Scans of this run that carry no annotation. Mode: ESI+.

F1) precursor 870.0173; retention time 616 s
mz,intensity
184.075,12
313.268,23
501.375,38
523.469,49
536.468,69
537.490,10
551.490,30
551.511,100
565.482,61
576.496,31
577.496,31
577.513,20
597.493,83
782.554,60
782.596,60

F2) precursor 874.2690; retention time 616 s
mz,intensity
263.236,3
573.486,10
574.490,20
575.502,56
576.504,100
577.510,26
578.519,11
579.523,2
599.501,31
600.505,72
601.511,20
602.520,15
603.525,4
838.731,4
856.745,32
857.748,12

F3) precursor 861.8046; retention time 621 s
mz,intensity
561.487,41
562.490,74
563.502,54
564.505,100
574.491,8
575.503,30
576.506,60
578.518,9
587.501,32
588.506,68
589.519,7
590.520,14
601.517,32
602.521,75
604.536,10
826.730,5
844.744,27
858.995,5

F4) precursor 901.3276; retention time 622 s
mz,intensity
576.507,21
577.514,47
578.520,93
579.523,100
580.526,22
596.855,41
597.862,20
600.502,23
601.511,54
602.519,34
603.528,29
604.533,14
612.883,22
626.517,37
627.524,46
628.528,16
883.759,48
884.765,27

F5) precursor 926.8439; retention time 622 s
mz,intensity
575.500,12
576.506,36
577.512,43
578.521,39
579.525,34
603.528,14
604.537,12
605.539,13
625.518,10
626.522,34
627.526,43
628.538,22
629.541,26
651.532,11
652.537,46
653.540,60
891.767,10
909.780,100

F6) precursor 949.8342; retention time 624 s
mz,intensity
269.225,3
311.236,5
312.241,3
339.289,3
341.304,6
342.307,3
603.533,58
604.536,100
627.532,17
628.534,38
647.503,9
648.504,20
649.514,11
650.520,21
651.528,6
652.534,11
914.769,3
932.774,34

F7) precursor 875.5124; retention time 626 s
mz,intensity
239.237,3
263.236,9
264.240,3
265.252,5
313.273,4
339.288,4
575.499,100
576.502,91
577.514,89
578.517,80
601.515,98
602.518,97
603.533,17
604.533,26
840.747,7
857.755,5
858.758,41
872.969,6

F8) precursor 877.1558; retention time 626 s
mz,intensity
263.237,4
264.240,4
265.251,3
266.256,2
575.501,36
576.504,90
577.508,98
578.518,75
579.522,77
580.528,2
601.517,31
602.520,87
603.523,100
604.535,14
605.538,15
841.751,5
859.762,32
873.972,5

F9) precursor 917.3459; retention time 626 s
mz,intensity
610.897,3
611.878,19
612.883,100
613.890,77
614.894,12
914.391,3
917.341,91

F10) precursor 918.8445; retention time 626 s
mz,intensity
88.114,4
612.884,10
613.889,100
614.895,33
615.897,2
918.846,12

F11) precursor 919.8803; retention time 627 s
mz,intensity
88.113,7
612.885,3
613.891,48
614.895,100
615.898,29

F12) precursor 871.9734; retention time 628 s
mz,intensity
184.072,8
259.244,10
369.351,53
370.356,16
551.485,19
551.506,29
572.472,5
575.500,100
598.498,10
599.494,29
784.575,46
854.730,12
855.743,18

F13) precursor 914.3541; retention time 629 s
mz,intensity
601.517,3
603.532,3
608.860,9
609.866,92
610.871,100
611.878,77
612.884,46
613.890,19
614.893,3
911.388,2

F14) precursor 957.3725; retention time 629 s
mz,intensity
59.063,5
88.114,1
100.117,1
370.242,1
370.351,1
371.253,1
577.530,2
578.526,1
601.509,2
603.532,1
921.848,1
938.908,1
939.743,1
939.916,1
955.749,2
955.781,1
957.361,100

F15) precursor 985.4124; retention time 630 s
mz,intensity
88.114,15
102.128,14
103.130,1
968.783,1
985.406,100

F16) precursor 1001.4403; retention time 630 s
mz,intensity
102.129,21
103.132,1
369.354,1
655.564,1
656.563,1
700.532,1
983.855,1
984.856,1
998.199,1
1001.435,100

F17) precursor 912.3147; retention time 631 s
mz,intensity
287.237,1
577.513,2
591.532,16
606.843,2
607.852,19
608.858,22
609.864,21
610.871,16
611.878,11
612.882,7
613.518,4
613.888,2
625.517,4
639.533,2
894.864,3
895.768,5
905.761,3
912.311,100

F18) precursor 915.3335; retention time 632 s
mz,intensity
601.519,2
609.863,3
610.871,35
611.878,39
612.883,22
613.890,9
614.894,1
615.532,2
617.547,2
618.550,1
915.331,100

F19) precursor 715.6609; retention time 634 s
mz,intensity
147.117,3
161.133,3
243.211,2
369.352,83
370.355,100
698.597,4

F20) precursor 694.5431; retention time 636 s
mz,intensity
147.114,3
162.132,3
204.183,2
244.210,3
245.216,3
259.231,2
369.351,14
370.353,57
371.359,88
372.360,71
373.365,17
579.484,3
579.533,100
677.605,5
694.535,23

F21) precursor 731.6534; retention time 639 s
mz,intensity
59.063,25
384.361,16
385.378,8
731.646,100

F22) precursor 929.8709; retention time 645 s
mz,intensity
577.517,14
578.520,24
600.506,10
601.516,25
602.521,41
603.532,20
604.536,30
605.550,14
606.554,24
627.535,14
628.536,31
629.548,48
630.553,100
631.565,24
632.568,58
655.567,11
656.569,28
912.807,59

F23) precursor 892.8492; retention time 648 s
mz,intensity
576.502,11
577.513,34
578.521,25
579.525,23
590.519,21
591.528,48
592.536,73
593.541,100
594.550,25
595.555,29
603.533,11
604.538,42
605.541,51
618.550,32
619.556,49
827.656,17
845.672,16
857.707,22

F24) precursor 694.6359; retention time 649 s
mz,intensity
148.119,2
161.132,2
244.216,2
369.351,43
370.354,100
371.358,62
579.533,66
677.611,5
694.637,62

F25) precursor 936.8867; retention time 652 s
mz,intensity
88.114,25
102.129,2
654.554,1
933.905,1
936.886,100

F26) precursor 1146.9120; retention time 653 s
mz,intensity
257.116,1
301.214,1
313.180,3
314.191,1
319.231,1
369.244,3
369.350,30
370.250,10
370.361,1
397.309,3
425.304,3
426.311,10
687.455,1
722.604,1
1051.630,1
1055.795,1
1073.825,1
1146.903,100

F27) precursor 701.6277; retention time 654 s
mz,intensity
71.086,3
95.087,2
97.104,5
151.156,8
217.201,9
229.191,5
305.251,14
311.191,3
369.345,37
397.375,12
397.391,11
619.523,4
701.630,100

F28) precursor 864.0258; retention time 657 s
mz,intensity
370.352,4
561.524,18
561.547,6
562.524,34
563.535,67
564.543,100
565.558,18
566.562,48
577.518,5
578.520,5
589.534,5
589.560,22
590.551,44
591.593,7
603.528,15
604.537,25
828.883,8
846.795,38

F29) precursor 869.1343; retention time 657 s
mz,intensity
579.534,32
580.537,92
581.540,100

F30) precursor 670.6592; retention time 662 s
mz,intensity
147.117,2
161.132,2
369.350,40
370.354,100
371.357,68

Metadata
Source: Rattus norvegicus
Sample: genotype: low capacity runner; treatment: ad libitum feeding; method: reversed phase LC-QTOF; feeding state: Fast; material: plasma; time: 52 weeks of diet
Dataset: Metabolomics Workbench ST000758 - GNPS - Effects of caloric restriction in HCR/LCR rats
